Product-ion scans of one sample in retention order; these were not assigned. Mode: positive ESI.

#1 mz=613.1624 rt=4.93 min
Large [>15%]: m/z 393.0498 375.0417 271.0179 313.0976 261.1086
Small [<15%]: m/z 394.0548 295.0866 289.0249 375.2080 376.2148

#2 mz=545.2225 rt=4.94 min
Large [>15%]: m/z 307.1021 261.1076 279.1104 258.1001 239.0781 308.1068 307.1543 307.1838 399.1086 417.1256

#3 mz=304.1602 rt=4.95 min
Large [>15%]: m/z 215.0224 105.0330 287.1174 263.0771 197.0117 247.0854 229.0742 269.1072 199.0463 264.0807

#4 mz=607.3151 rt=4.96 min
Large [>15%]: m/z 387.2039 369.1924 366.1367 365.1311
Small [<15%]: m/z 388.2101 351.1805 370.1953 367.1400 287.1136 247.0822

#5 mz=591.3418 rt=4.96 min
Large [>15%]: m/z 353.2271 261.1089 354.2280 371.2255
Small [<15%]: m/z 262.1107 231.1064 335.2064 271.1375 372.2329 351.2106

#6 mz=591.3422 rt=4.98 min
Large [>15%]: m/z 261.1091 353.2272 354.2283
Small [<15%]: m/z 335.2051 262.1107 371.2200 351.2132 335.1758 351.1722 373.2283

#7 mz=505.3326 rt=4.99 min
Large [>15%]: m/z 505.3344 267.1559 261.1089
Small [<15%]: m/z 262.1109 247.0816 215.0236 207.1314 265.1382 268.1605 295.0887

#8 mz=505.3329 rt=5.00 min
Large [>15%]: m/z 505.3332 267.1540 261.1080
Small [<15%]: m/z 265.1785 215.0206 149.0646 266.1469 105.0325 288.1206 268.1590

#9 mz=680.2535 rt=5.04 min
Large [>15%]: m/z 365.1337 337.1025 366.1389
Small [<15%]: m/z 338.1052 367.1461

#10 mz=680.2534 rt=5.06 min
Large [>15%]: m/z 365.1353 337.1017 366.1395
Small [<15%]: m/z 338.1081 367.1401

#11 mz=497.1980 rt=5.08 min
Large [>15%]: m/z 261.1091
Small [<15%]: m/z 259.0914 262.1074 497.1973 437.1732 317.1330 175.1109 377.1576

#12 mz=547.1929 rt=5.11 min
Large [>15%]: m/z 337.1029
Small [<15%]: m/z 233.0753 338.1079 261.1125

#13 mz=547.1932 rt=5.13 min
Large [>15%]: m/z 337.1027 338.1072
Small [<15%]: m/z 233.0790

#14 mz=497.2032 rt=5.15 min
Large [>15%]: m/z 259.0919 261.1078
Small [<15%]: m/z 260.0965 262.1126 437.1741 377.1566 497.1980

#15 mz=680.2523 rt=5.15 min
Large [>15%]: m/z 365.1349 337.1025 366.1390
Small [<15%]: m/z 338.1074

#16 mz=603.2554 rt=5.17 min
Large [>15%]: m/z 365.1348 261.1077 366.1363
Small [<15%]: m/z 337.1009 262.1146 259.0911

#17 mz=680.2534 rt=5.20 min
Large [>15%]: m/z 365.1343 337.1038 366.1379
Small [<15%]: m/z 338.1085

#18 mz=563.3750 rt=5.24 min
Large [>15%]: m/z 563.3734 337.1040
Small [<15%]: m/z 251.1247 561.3568 295.0869 338.1019 325.1941 149.0572 335.1843 233.0758

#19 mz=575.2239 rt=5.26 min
Large [>15%]: m/z 337.1035 261.1072 365.1322 338.1077
Small [<15%]: m/z 262.1103 366.1367

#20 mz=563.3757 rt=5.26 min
Large [>15%]: m/z 563.3762
Small [<15%]: m/z 337.1022 338.1108 215.0200 561.3740 233.0810 426.1667 389.2139 351.1997 271.1441

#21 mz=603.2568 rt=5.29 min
Large [>15%]: m/z 365.1340 337.1034 261.1094 366.1390
Small [<15%]: m/z 367.1455 332.1024 601.3246 397.9422

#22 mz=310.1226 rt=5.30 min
Large [>15%]: m/z 116.0165 166.9557 86.9889 118.0321 100.0208 184.9709
Small [<15%]: m/z 117.0213 215.0234 187.1097 105.0325

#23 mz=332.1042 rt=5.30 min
Large [>15%]: m/z 149.0592 105.0331
Small [<15%]: m/z 106.0361 150.0632 140.0141

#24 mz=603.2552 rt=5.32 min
Large [>15%]: m/z 365.1346 261.1076 366.1331
Small [<15%]: m/z 337.1017

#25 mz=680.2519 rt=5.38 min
Large [>15%]: m/z 365.1339 337.1036 366.1381
Small [<15%]: m/z 338.1078 367.1162

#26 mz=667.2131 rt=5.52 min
Large [>15%]: m/z 353.0982 337.1025 354.1033
Small [<15%]: m/z 338.1070 609.2507 549.2311

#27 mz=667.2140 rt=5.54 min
Large [>15%]: m/z 353.0976 337.1037 354.1027
Small [<15%]: m/z 609.2508 338.1077

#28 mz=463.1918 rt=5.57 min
Large [>15%]: m/z 463.1926
Small [<15%]: m/z 233.0788 262.1093 149.0570 133.0605 321.1615 194.9236 279.0724 351.1516 191.0672

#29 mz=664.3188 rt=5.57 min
Large [>15%]: m/z 353.0995 337.1018
Small [<15%]: m/z 354.1015 338.1075 227.1396 149.0596 365.1310 228.1460 95.0505

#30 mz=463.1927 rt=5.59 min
Large [>15%]: m/z 463.1937
Small [<15%]: m/z 347.1121 348.1183 233.0738 276.1833 261.1053 461.2819 212.1237 173.0818 161.1305

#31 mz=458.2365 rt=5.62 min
Large [>15%]: m/z 149.0594 105.0335 173.0818 233.0796
Small [<15%]: m/z 227.1165 115.0431 106.0366 131.0907 170.0823 225.0527

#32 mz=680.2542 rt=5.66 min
Large [>15%]: m/z 365.1345 337.1035 353.0998 366.1364
Small [<15%]: m/z 338.1048 367.1408

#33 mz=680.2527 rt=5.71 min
Large [>15%]: m/z 365.1339 337.1024 366.1356
Small [<15%]: m/z 338.1079 367.1406

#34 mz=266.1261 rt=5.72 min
Large [>15%]: m/z 237.0629 219.0542 99.0087 201.0439 167.0571 89.0248 190.9871 241.0579
Small [<15%]: m/z 165.0417 107.9949

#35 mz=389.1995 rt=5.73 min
Large [>15%]: m/z 237.0657 321.1199 201.0452 225.0652 219.0509 182.0307 306.9991 329.1440 265.0617 163.0064

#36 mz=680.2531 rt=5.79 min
Large [>15%]: m/z 365.1344 337.1036 366.1369 338.1058

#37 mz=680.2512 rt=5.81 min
Large [>15%]: m/z 365.1343 337.1036 366.1380
Small [<15%]: m/z 338.1071

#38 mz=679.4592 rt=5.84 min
Large [>15%]: m/z 365.1338 679.4591 337.1039 366.1387
Small [<15%]: m/z 338.1060

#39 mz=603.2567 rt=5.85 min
Large [>15%]: m/z 365.1352 337.1006 261.1103 366.1361
Small [<15%]: m/z 338.1115 268.1144 601.3073 512.2626 227.1494 197.1217

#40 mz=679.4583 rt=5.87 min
Large [>15%]: m/z 365.1342 679.4592 337.1031 366.1388
Small [<15%]: m/z 338.1043

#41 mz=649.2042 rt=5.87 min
Large [>15%]: m/z 337.1031
Small [<15%]: m/z 338.1073 335.0868

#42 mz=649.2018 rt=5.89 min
Large [>15%]: m/z 337.1025 338.1053
Small [<15%]: m/z 335.0869

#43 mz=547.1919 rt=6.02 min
Large [>15%]: m/z 337.1030
Small [<15%]: m/z 338.1066 233.0795 307.0871 545.3351

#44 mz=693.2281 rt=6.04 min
Large [>15%]: m/z 337.1053 379.1119 381.1298 338.1067
Small [<15%]: m/z 365.1392 335.2139 380.1205 381.1012 236.1726 217.0962

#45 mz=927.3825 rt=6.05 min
Large [>15%]: m/z 927.3811 923.0117
Small [<15%]: m/z 867.3778 337.1009 924.0062 807.3300 868.3605 485.2500 365.2097 527.2986

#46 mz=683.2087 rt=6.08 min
Large [>15%]: m/z 337.1039 217.0462 366.1356 338.1054 365.1338 369.0936
Small [<15%]: m/z 367.1399 366.1003 365.0982 335.2198

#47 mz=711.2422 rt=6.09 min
Large [>15%]: m/z 365.1364 366.1354 217.0488 365.0995 395.1525 366.0998
Small [<15%]: m/z 149.0609 337.0974 397.1172 203.1432

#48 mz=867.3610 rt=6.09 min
Large [>15%]: m/z 867.3647 437.1929
Small [<15%]: m/z 201.1161 438.1948 807.3488 807.3911 189.1316 369.2019 687.3074 759.3173

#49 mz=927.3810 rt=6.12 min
Large [>15%]: m/z 927.3845
Small [<15%]: m/z 868.3719 867.3570 923.0109 808.3340 337.1050 924.0060 807.3365 747.3082 209.1139

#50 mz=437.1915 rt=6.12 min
Large [>15%]: m/z 437.1964
Small [<15%]: m/z 149.1327 303.1501 258.0297 201.1083 139.0012 407.1805 383.9931 149.0579 97.0666

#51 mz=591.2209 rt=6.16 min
Large [>15%]: m/z 381.1311 337.1038 589.3937
Small [<15%]: m/z 137.0620 205.0563 245.1378 233.1132 382.1239 382.1590 259.0900

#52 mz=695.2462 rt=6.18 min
Large [>15%]: m/z 381.1292 382.1335 337.1021
Small [<15%]: m/z 338.1055

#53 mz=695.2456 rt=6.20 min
Large [>15%]: m/z 381.1294 337.1036 382.1300

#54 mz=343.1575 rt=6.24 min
Large [>15%]: m/z 105.0333 190.9517 174.9752 172.9425 208.9641 136.9191 227.1851 176.9713 163.0703 164.0790

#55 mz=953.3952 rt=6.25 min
Large [>15%]: m/z 953.4053 381.1271 157.0847
Small [<15%]: m/z 202.1435 451.2380 639.3303 381.2312 447.2356 365.1231 737.0844

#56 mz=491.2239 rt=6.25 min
Large [>15%]: m/z 491.2280 271.1143 165.0923 261.1070
Small [<15%]: m/z 209.1654 253.1020 149.0963 136.0888 375.1391 173.1291

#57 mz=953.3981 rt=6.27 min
Large [>15%]: m/z 953.3942
Small [<15%]: m/z 893.3724 425.2334 308.1936 335.1901 233.0758 392.2242 261.1180 558.0627 569.2734

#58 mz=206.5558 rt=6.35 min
Large [>15%]: m/z 105.0323 197.0105 179.0005 160.9925 202.0177
Small [<15%]: m/z 117.0003 105.0725 199.0430 106.0324 183.9959

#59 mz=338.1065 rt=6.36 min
Large [>15%]: m/z 338.1039 105.0336 106.0362 219.0110 150.0602 152.0646
Small [<15%]: m/z 164.9821 149.0600 305.1624 202.0057

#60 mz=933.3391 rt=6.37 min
Large [>15%]: m/z 619.2228 620.2269 637.2332
Small [<15%]: m/z 621.2234 638.2380

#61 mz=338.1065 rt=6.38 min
Large [>15%]: m/z 105.0344 338.1048 149.0581 219.0151 141.0866 201.0012 151.0647 216.0311 209.1601 152.1156

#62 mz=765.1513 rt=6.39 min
Large [>15%]: m/z 469.0457 451.0347 470.0483
Small [<15%]: m/z 452.0392 471.0482 337.1011

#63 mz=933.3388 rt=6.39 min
Large [>15%]: m/z 619.2227 620.2248 637.2339
Small [<15%]: m/z 621.2250 638.2379 669.3348 639.2364

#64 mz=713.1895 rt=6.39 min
Large [>15%]: m/z 399.0733 417.0836
Small [<15%]: m/z 418.0883 400.0760 411.0601 371.0818 389.0867 337.1019 420.0625 149.0578

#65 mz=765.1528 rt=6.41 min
Large [>15%]: m/z 469.0467 451.0351 470.0492
Small [<15%]: m/z 452.0394 471.0483 337.0981

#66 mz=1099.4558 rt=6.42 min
Large [>15%]: m/z 1099.4543 491.0254
Small [<15%]: m/z 478.2755 960.4373 337.1017 473.0252 381.1304 492.0261 338.1075 958.4325

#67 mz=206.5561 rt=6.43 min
Large [>15%]: m/z 105.0333 197.0137 179.0006 202.0142 184.0007 160.9882
Small [<15%]: m/z 199.0457 106.0325 151.1127 147.9820

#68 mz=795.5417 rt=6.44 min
Large [>15%]: m/z 795.5410
Small [<15%]: m/z 481.2024 177.1101 337.1034 482.2021 407.0611 175.1361 421.1845 431.2715 334.0939

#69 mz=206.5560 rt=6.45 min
Large [>15%]: m/z 197.0088 105.0329 160.9914 178.9986 106.0358 184.0028 202.0122 180.0079 165.9928
Small [<15%]: m/z 199.0407

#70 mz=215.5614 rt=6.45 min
Large [>15%]: m/z 197.0090 105.0337 160.9904 202.0131 178.9995 165.9929
Small [<15%]: m/z 185.0050 201.0405 109.0943 94.0036

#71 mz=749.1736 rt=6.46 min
Large [>15%]: m/z 453.0656 435.0570 455.0639 355.0987 436.0567 454.0699 437.0564
Small [<15%]: m/z 149.0591 433.2503 329.0821

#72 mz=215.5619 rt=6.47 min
Large [>15%]: m/z 105.0332 197.0116 178.9983 160.9895 202.0141
Small [<15%]: m/z 184.0021 77.0401 78.0455 199.0479 147.9828

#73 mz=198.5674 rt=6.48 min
Large [>15%]: m/z 105.0324 181.0316 163.0244
Small [<15%]: m/z 101.0256 115.9540 146.0134 119.0310 96.0191 105.0536 183.0277

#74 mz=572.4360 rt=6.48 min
Large [>15%]: m/z 337.1037 261.1080
Small [<15%]: m/z 338.1061 133.0850 149.0579 262.1118

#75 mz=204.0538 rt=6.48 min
Large [>15%]: m/z 105.0339 197.0104 178.9997 202.0119 184.0044 160.9909 183.9875
Small [<15%]: m/z 116.9981 180.0046 165.9947

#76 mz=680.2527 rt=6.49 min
Large [>15%]: m/z 365.1342 337.1023 366.1396
Small [<15%]: m/z 338.1084 367.1390

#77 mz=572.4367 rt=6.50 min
Large [>15%]: m/z 337.1027 261.1064
Small [<15%]: m/z 149.0616 338.1068

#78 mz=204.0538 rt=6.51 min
Large [>15%]: m/z 197.0095 105.0334 178.9990 202.0145 160.9899 147.9859 183.9988
Small [<15%]: m/z 198.0122 165.9977 96.9861

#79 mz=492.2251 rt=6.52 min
Large [>15%]: m/z 334.0947 149.0588
Small [<15%]: m/z 475.1061 105.0331 335.0971 489.3385 371.0782 389.0890 476.1059

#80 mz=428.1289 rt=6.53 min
Large [>15%]: m/z 271.0710 105.0338 263.0429 149.0602
Small [<15%]: m/z 285.0634 245.0298 267.0588 210.0492 99.0429 215.0189

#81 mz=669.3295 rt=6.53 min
Large [>15%]: m/z 337.1039 373.2235 391.2346 338.1092 355.2140 353.0782
Small [<15%]: m/z 399.0753 669.3375 374.2284 233.0804

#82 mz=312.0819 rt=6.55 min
Large [>15%]: m/z 149.0594 105.0335

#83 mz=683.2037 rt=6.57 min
Large [>15%]: m/z 233.0768 353.0982 366.1373 365.1357 354.1001
Small [<15%]: m/z 234.0800 387.0741 405.0839 337.1033 338.1106

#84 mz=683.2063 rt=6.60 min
Large [>15%]: m/z 365.1335 233.0774 366.1389 353.0978 338.1082 337.1016 387.0758 354.0984 367.1402
Small [<15%]: m/z 405.0830

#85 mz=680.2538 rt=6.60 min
Large [>15%]: m/z 365.1333 337.1030 366.1382
Small [<15%]: m/z 338.1083 233.0782 367.1380

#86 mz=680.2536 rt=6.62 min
Large [>15%]: m/z 365.1346 337.1038 366.1373
Small [<15%]: m/z 338.1056

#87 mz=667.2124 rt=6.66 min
Large [>15%]: m/z 337.1016 351.1163 338.1049
Small [<15%]: m/z 352.1196

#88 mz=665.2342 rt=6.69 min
Large [>15%]: m/z 351.1179 337.1031 352.1230
Small [<15%]: m/z 338.1066

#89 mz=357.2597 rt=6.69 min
Large [>15%]: m/z 357.2590 105.0334
Small [<15%]: m/z 177.0883 105.0667 197.0097 149.0592 331.2193 163.0708 337.2264 205.0006

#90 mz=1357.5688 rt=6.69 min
Large [>15%]: m/z 1357.5731 337.1035
Small [<15%]: m/z 1352.6158 351.1191 233.0766 797.4083 1354.6019 1353.6372 1278.5629 833.7045

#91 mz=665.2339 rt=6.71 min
Large [>15%]: m/z 351.1187 337.1033 352.1224
Small [<15%]: m/z 338.1054

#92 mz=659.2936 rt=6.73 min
Large [>15%]: m/z 345.1778 346.1820
Small [<15%]: m/z 337.1052 149.0580 163.0738 289.1162

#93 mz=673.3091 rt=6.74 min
Large [>15%]: m/z 345.1779
Small [<15%]: m/z 346.1840 351.1181 149.0590 163.0721 289.1168

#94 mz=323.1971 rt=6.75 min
Large [>15%]: m/z 136.9987 109.0061
Small [<15%]: m/z 155.0088

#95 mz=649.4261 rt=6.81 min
Large [>15%]: m/z 337.1031 338.1064 133.0851
Small [<15%]: m/z 177.1108 291.2312 247.2040 221.1371

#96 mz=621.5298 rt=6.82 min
Large [>15%]: m/z 337.1776 133.1146 177.1505 338.1810 291.2946
Small [<15%]: m/z 247.2586 221.1871 89.0792 451.3292 166.1254

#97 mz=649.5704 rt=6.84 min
Large [>15%]: m/z 337.1776 365.2148
Small [<15%]: m/z 338.1809 177.1506 133.1151 291.2956 366.2196

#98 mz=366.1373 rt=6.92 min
Large [>15%]: m/z 105.0344 366.1355 106.0365
Small [<15%]: m/z 215.0285 165.9900 165.0886 225.0694 149.0493 159.1187 202.0140

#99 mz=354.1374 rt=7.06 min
Large [>15%]: m/z 105.0334 163.0746 199.0447 343.1022
Small [<15%]: m/z 303.0709 106.0375 164.0793 239.0748 344.1078 325.0917

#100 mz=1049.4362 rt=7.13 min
Large [>15%]: m/z 707.2886 708.2926 709.2933
Small [<15%]: m/z 725.3015 726.3000

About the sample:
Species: Homo sapiens
Acquired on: maXis
Study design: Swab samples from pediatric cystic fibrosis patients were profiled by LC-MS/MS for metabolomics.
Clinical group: pediatric cystic fibrosis
Method: maXis LC-MS/MS
Project: Pediatric CF samples
